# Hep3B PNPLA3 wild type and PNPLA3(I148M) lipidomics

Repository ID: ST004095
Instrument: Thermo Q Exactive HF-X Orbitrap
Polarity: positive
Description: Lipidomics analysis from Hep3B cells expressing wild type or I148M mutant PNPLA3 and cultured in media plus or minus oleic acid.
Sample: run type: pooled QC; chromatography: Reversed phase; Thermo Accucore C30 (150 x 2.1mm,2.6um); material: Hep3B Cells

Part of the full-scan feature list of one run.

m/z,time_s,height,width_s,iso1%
770.680,1295,7.5e6,5,55
577.518,1295,6.9e6,10,-
953.792,1295,6.9e6,6,59
924.593,1295,3.8e6,5,-
974.908,1295,3.5e6,6,87
925.582,1295,2.5e6,5,-
233.211,1295,1.4e6,7,-
233.218,1295,1.3e6,6,-
233.462,1295,1.1e6,5,-
556.442,1295,1.1e6,223,-
205.407,1295,9.8e5,3,-
687.630,1296,4.5e6,14,24
1853.654,1296,3.4e6,4,-
1852.653,1296,1.4e6,6,-
452.394,1296,1.3e6,21,-
701.582,1296,1.0e6,8,-
575.502,1296,1.0e6,8,-
512.301,1296,6.9e5,23,-
941.251,1297,2.8e6,7,94
1826.631,1297,2.3e6,4,120
526.431,1297,1.5e6,227,-
394.352,1297,7.3e5,24,-
898.914,1298,4.4e6,5,-
914.885,1298,4.2e6,5,-
915.901,1298,2.9e6,5,-
899.905,1298,2.8e6,5,-
226.714,1298,1.4e6,5,-
707.606,1298,1.1e6,4,-
1027.910,1298,1.0e6,6,-
226.959,1298,9.3e5,5,-
717.614,1298,9.2e5,7,-
927.776,1299,6.6e6,5,60
1801.622,1299,3.2e6,4,68
949.897,1299,2.7e6,6,-
666.600,1299,2.2e6,19,-
226.707,1299,1.6e6,4,-
747.661,1299,1.0e6,5,-
226.965,1299,9.6e5,5,-
578.521,1299,3.1e6,10,-
663.639,1299,9.5e5,5,-
888.528,1300,2.1e6,4,73
873.237,1300,2.1e6,5,-
874.228,1300,1.4e6,4,-
850.784,1300,9.5e5,6,-
901.762,1301,5.8e6,4,56
1036.925,1301,5.7e6,6,79
551.503,1301,4.1e6,4,-
746.656,1301,3.5e6,14,-
923.880,1301,1.9e6,4,-
700.606,1301,1.6e6,28,-
220.204,1301,1.2e6,4,-
540.447,1301,1.1e6,6,-
1022.910,1301,1.0e6,6,-
352.246,1301,8.8e5,17,-
1538.476,1302,5.9e6,4,117
383.367,1302,3.7e6,5,-
1339.280,1302,3.5e6,4,-
663.608,1302,2.6e6,5,-
759.676,1302,2.5e6,10,-
274.274,1302,2.2e6,33,-
537.534,1302,8.8e5,7,-
565.567,1302,6.6e5,4,-
758.680,1303,2.9e6,5,-
680.634,1303,2.8e6,6,-
1532.438,1303,2.4e6,4,-
1353.296,1303,2.1e6,5,53
1300.261,1303,2.1e6,5,-
674.671,1304,4.3e6,5,-
1316.295,1304,3.5e6,4,-
658.651,1304,1.6e6,4,-
1309.251,1305,6.1e6,6,125
1331.228,1305,2.3e6,5,92
386.377,1305,1.7e6,6,-
249.257,1305,9.9e5,6,-
273.257,1306,7.3e6,6,18
247.242,1306,7.3e6,6,22
201.164,1306,6.7e6,5,17
229.195,1306,6.6e6,7,19
233.226,1306,5.9e6,6,-
219.211,1306,5.7e6,6,21
203.179,1306,5.6e6,6,20
245.226,1306,3.1e6,6,-
285.257,1306,3.0e6,4,-
235.242,1306,2.8e6,4,-
327.304,1306,2.5e6,6,-
205.195,1306,2.2e6,6,-
221.226,1306,2.2e6,6,-
219.760,1306,1.9e6,5,-
207.211,1306,1.8e6,6,-
737.696,1306,1.5e6,8,-
271.242,1306,1.5e6,7,-
219.872,1306,1.5e6,4,-
231.211,1306,1.4e6,4,-
219.649,1306,1.3e6,4,-
241.195,1306,1.2e6,4,-
1006.860,1306,9.3e5,25,-
371.434,1307,5.9e6,6,-
367.286,1307,5.3e6,7,-
217.195,1307,4.8e6,6,24
313.289,1307,4.1e6,7,17
651.607,1307,2.8e6,5,59
219.089,1307,2.1e6,4,-
255.210,1307,2.1e6,6,-
299.273,1307,2.0e6,6,-
368.280,1307,2.0e6,5,-
218.866,1307,2.0e6,4,52
1306.322,1307,1.9e6,4,-
1305.337,1307,1.8e6,4,-
372.447,1307,1.8e6,6,-
724.659,1307,1.2e6,5,-
370.223,1307,9.2e5,5,-
745.656,1308,7.7e6,205,-
261.257,1308,3.6e6,7,-
369.316,1308,2.8e6,8,-
218.978,1308,2.8e6,5,-
369.410,1308,1.3e6,7,-
760.673,1308,1.1e6,20,-
739.703,1308,1.1e6,27,-
1324.180,1308,4.1e6,5,80
1975.784,1308,2.6e6,3,-
438.379,1308,1.3e6,56,-
723.511,1308,1.1e6,27,56
878.813,1308,7.7e5,74,-
673.588,1309,2.6e6,7,52
850.785,1309,9.4e5,40,-
1062.941,1310,5.9e6,4,81
998.909,1310,3.0e6,4,62
1333.249,1310,2.7e6,4,90
1276.192,1310,2.4e6,3,-
680.480,1310,1.7e6,49,-
925.819,1310,1.6e6,3,70
1958.835,1310,1.1e6,4,67
565.566,1310,8.8e5,4,-
890.853,1310,5.7e5,5,-
1036.925,1311,6.6e6,9,57
1300.261,1311,5.3e6,4,97
663.453,1311,4.2e6,30,-
1926.852,1311,1.9e6,3,-
1028.915,1311,1.0e6,6,-
1398.284,1311,8.2e5,6,-
658.510,1312,1.1e6,193,-
725.609,1312,8.3e5,15,-
367.335,1312,5.7e5,6,-
743.677,1312,5.6e5,4,-
1931.817,1313,6.2e6,5,171
1897.744,1313,5.5e6,5,75
1896.766,1313,3.4e6,5,-
210.306,1313,3.3e6,4,-
301.289,1313,3.1e6,6,-
1034.910,1313,2.6e6,8,78
210.194,1313,2.3e6,4,-
210.417,1313,2.3e6,4,-
993.936,1313,2.0e6,4,82
210.312,1313,1.6e6,4,-
864.838,1313,1.4e6,6,77
1290.209,1313,1.3e6,5,-
369.223,1313,1.1e6,4,-
210.424,1313,1.1e6,4,-
1033.969,1313,7.2e5,4,-
1272.155,1314,3.0e6,5,103
664.457,1314,2.0e6,30,-
1995.852,1314,1.0e6,7,180
751.636,1315,3.4e6,5,67
1008.894,1315,3.3e6,5,67
729.659,1315,2.7e6,195,50
1476.329,1315,2.1e6,4,-
313.321,1315,2.0e6,195,-
1411.295,1315,1.6e6,7,-
1281.217,1315,1.4e6,7,85
1613.505,1315,1.3e6,7,-
285.242,1315,9.2e5,112,-
408.368,1315,5.9e5,191,-
218.211,1315,5.9e5,10,-
1024.927,1315,5.8e5,5,-
1716.562,1315,2.9e6,4,-
1611.496,1315,1.7e6,4,-
686.655,1315,7.2e5,21,-
615.487,1315,7.1e5,13,-
665.625,1315,6.6e5,5,-
714.657,1315,6.3e5,11,-
290.269,1315,5.8e5,190,-
1042.935,1316,7.7e6,5,80
1007.840,1316,5.5e6,5,74
603.534,1316,4.9e6,5,51
1955.788,1316,4.7e6,4,122
1028.957,1316,2.8e6,4,66
977.903,1316,2.5e6,5,-
996.043,1316,2.4e6,5,-
1027.937,1316,2.0e6,4,-
978.894,1316,1.7e6,4,-
997.060,1316,1.6e6,5,-
246.723,1316,1.4e6,4,-
246.730,1316,1.0e6,4,-
969.887,1316,9.4e5,6,-
246.974,1316,8.5e5,4,-
746.563,1316,8.1e5,14,-
637.624,1316,6.8e5,15,-
424.363,1316,6.0e5,23,-
577.518,1317,5.4e6,5,40
683.608,1317,4.2e6,187,-
657.593,1317,3.1e6,195,-
952.240,1317,2.8e6,5,-
668.616,1317,2.2e6,185,-
953.232,1317,2.0e6,6,-
970.683,1317,1.8e6,6,-
700.607,1317,1.4e6,187,-
240.219,1317,9.4e5,6,-
240.226,1317,8.0e5,5,-
204.098,1317,7.4e5,195,-
954.223,1317,7.4e5,5,-
848.770,1317,6.1e5,29,-
1903.757,1318,6.9e6,4,112
981.823,1318,5.9e6,6,59
969.667,1318,2.7e6,5,-
1907.769,1318,1.1e6,4,-
639.582,1318,1.0e6,191,-
904.829,1318,9.9e5,17,-
659.598,1318,8.2e5,10,-
240.470,1318,7.2e5,5,-
240.477,1318,7.2e5,5,-
468.389,1318,6.6e5,13,-
702.650,1319,2.3e6,187,-
1335.264,1319,1.8e6,6,88
371.368,1319,1.6e6,4,-
739.574,1319,7.5e5,17,-
1625.511,1319,7.3e5,7,144
852.798,1319,6.6e5,29,-
681.594,1319,6.0e5,184,-
397.382,1319,6.0e5,9,-
1321.249,1320,4.5e6,5,117
1295.234,1320,3.0e6,4,113
1877.742,1320,2.3e6,6,148
551.503,1320,1.7e6,4,-
633.581,1320,1.5e6,8,53
1311.257,1320,1.5e6,4,-
552.506,1320,1.3e6,4,-
719.649,1320,1.2e6,189,-
656.633,1320,9.7e5,6,-
584.473,1320,9.5e5,171,-
644.494,1320,9.1e5,36,-
1599.492,1320,9.0e5,5,-
1601.502,1320,8.7e5,4,-
1961.860,1320,8.6e5,4,-
702.538,1320,8.3e5,192,-
732.549,1320,8.0e5,193,-
504.041,1320,7.6e5,144,-
1573.478,1320,6.6e5,7,134
1605.453,1320,5.6e5,4,-
746.658,1321,3.8e6,183,-
1348.267,1321,2.4e6,4,65
956.813,1321,2.1e6,9,38
666.658,1321,1.8e6,187,31
1412.300,1321,1.6e6,4,43
600.468,1321,9.2e5,42,-
452.394,1321,9.2e5,68,-
760.696,1321,8.8e5,12,-
926.576,1321,8.4e5,6,-
943.294,1321,7.8e5,4,-
699.603,1322,2.9e6,187,-
777.651,1322,2.0e6,4,72
1438.314,1322,1.9e6,4,-
1437.313,1322,1.3e6,4,-
1689.539,1322,1.1e6,5,148
282.279,1322,1.0e6,193,-
1715.558,1322,9.9e5,5,-
352.246,1322,7.9e5,138,-
1017.877,1322,7.2e5,4,-
231.093,1322,6.0e5,12,-
527.435,1322,5.8e5,23,-
985.892,1323,5.5e6,6,-
990.905,1323,4.7e6,7,61
934.990,1323,1.6e6,7,78
658.596,1323,1.5e6,187,-
605.549,1323,1.1e6,8,-
935.971,1323,9.1e5,4,-
546.285,1323,7.9e5,25,-
1050.942,1323,7.7e5,7,-
955.808,1324,2.8e6,9,-
877.804,1324,9.8e5,116,-
383.331,1324,7.7e5,8,-
718.646,1324,2.3e6,193,-
1851.725,1324,1.3e6,8,127
734.680,1324,7.6e5,6,60
575.503,1324,7.4e5,5,-
690.647,1324,6.4e5,11,-
803.667,1324,6.2e5,4,-
1038.940,1325,4.0e6,11,77
635.597,1325,3.1e6,6,52
607.566,1325,1.9e6,5,44
579.535,1325,1.3e6,6,45
549.487,1325,1.1e6,5,-
1825.712,1325,8.8e5,4,147
913.819,1326,6.4e6,5,62
929.792,1326,1.8e6,5,56
965.897,1326,1.7e6,5,53
1283.232,1326,6.9e5,4,-
748.697,1326,6.1e5,3,-
1005.884,1327,1.9e6,5,66
1056.952,1327,9.9e5,5,60
1295.234,1328,2.3e6,5,98
1027.941,1328,1.3e6,7,71
1024.925,1328,8.7e5,10,69
979.866,1329,3.1e6,6,73
1030.936,1329,1.5e6,8,74
663.639,1329,9.0e5,35,-
1361.281,1330,1.1e6,4,114
995.840,1330,8.6e5,6,65
1026.941,1331,1.2e6,8,-
1004.923,1331,7.3e5,5,77
1090.973,1332,2.4e6,5,86
953.850,1332,1.6e6,10,66
903.820,1332,1.3e6,122,-
675.627,1333,6.9e5,9,-
918.884,1334,1.8e6,8,59
998.912,1334,7.2e5,5,56
419.315,1334,3.4e6,199,28
1047.982,1335,3.9e6,5,83
1380.247,1335,3.5e6,6,111
1349.281,1335,3.2e6,5,96
243.211,1335,1.8e6,5,23
257.226,1335,1.5e6,5,-
287.273,1335,1.5e6,5,-
215.179,1335,1.3e6,5,-
259.242,1335,1.2e6,5,-
752.690,1335,1.0e6,5,61
679.635,1335,9.2e5,33,-
273.257,1335,8.0e5,5,-
203.179,1335,8.0e5,4,-
229.195,1335,7.7e5,5,-
233.226,1335,7.6e5,5,-
219.211,1335,7.1e5,5,-
942.885,1335,6.6e5,4,-
217.195,1335,5.7e5,4,-
1358.270,1336,2.3e6,5,112
723.678,1336,1.8e6,7,58
619.602,1336,1.5e6,6,38
201.164,1336,8.8e5,5,-
1063.945,1336,8.3e5,8,-
717.592,1336,7.1e5,4,-
892.869,1337,4.7e6,6,72
1401.312,1337,2.6e6,5,118
313.143,1337,1.2e6,166,-
273.185,1337,1.1e6,13,-
247.242,1337,9.8e5,5,-
371.315,1337,5.9e5,21,-
748.696,1338,4.7e6,5,56
722.680,1338,2.1e6,5,-
1693.575,1338,1.8e6,5,120
1036.926,1338,1.7e6,5,89
1041.956,1339,7.5e6,6,69
1070.967,1339,3.8e6,5,63
1064.957,1339,3.3e6,12,81
1035.873,1339,2.7e6,5,66
603.535,1339,1.8e6,5,-
747.660,1339,1.1e6,182,-
384.325,1339,1.1e6,187,-
214.426,1339,1.1e6,15,-
1056.987,1339,1.0e6,5,89
1667.558,1339,9.2e5,5,118
594.591,1339,6.9e5,5,-
688.520,1339,5.9e5,175,-
703.626,1340,5.7e6,229,-
715.660,1340,3.4e6,5,54
1985.836,1340,1.2e6,4,126
605.549,1340,7.9e5,5,-
725.608,1340,7.7e5,41,-
1044.953,1341,5.7e6,4,70
1038.940,1341,4.4e6,8,69
1040.955,1341,4.1e6,9,-
1009.855,1341,3.9e6,5,88
866.852,1341,2.1e6,5,67
1959.819,1341,1.3e6,4,146
593.587,1341,1.0e6,6,-
713.655,1341,9.3e5,191,-
1055.969,1341,5.9e5,5,-
1028.914,1342,6.5e5,17,-
999.096,1342,5.6e5,10,-
1427.328,1343,3.0e6,4,114
661.613,1343,6.3e5,9,-
565.538,1343,5.7e5,18,-
257.226,1343,1.4e6,4,-
391.284,1343,1.3e6,25,36
1363.295,1343,1.2e6,8,112
215.179,1343,9.5e5,4,-
256.263,1343,9.3e5,51,-
779.668,1343,9.3e5,4,60
229.195,1343,7.4e5,4,-
219.650,1343,6.4e5,4,-
201.163,1343,5.9e5,4,-
1352.295,1343,5.8e5,8,-
1306.238,1344,5.2e6,4,103
1328.218,1344,3.5e6,5,98
800.727,1344,3.3e6,5,68
1980.839,1344,1.7e6,4,129
243.211,1344,1.6e6,4,-
383.367,1344,1.6e6,9,40
338.341,1344,1.4e6,202,-
287.273,1344,1.3e6,4,-
259.242,1344,1.1e6,4,-
681.483,1344,8.6e5,8,-
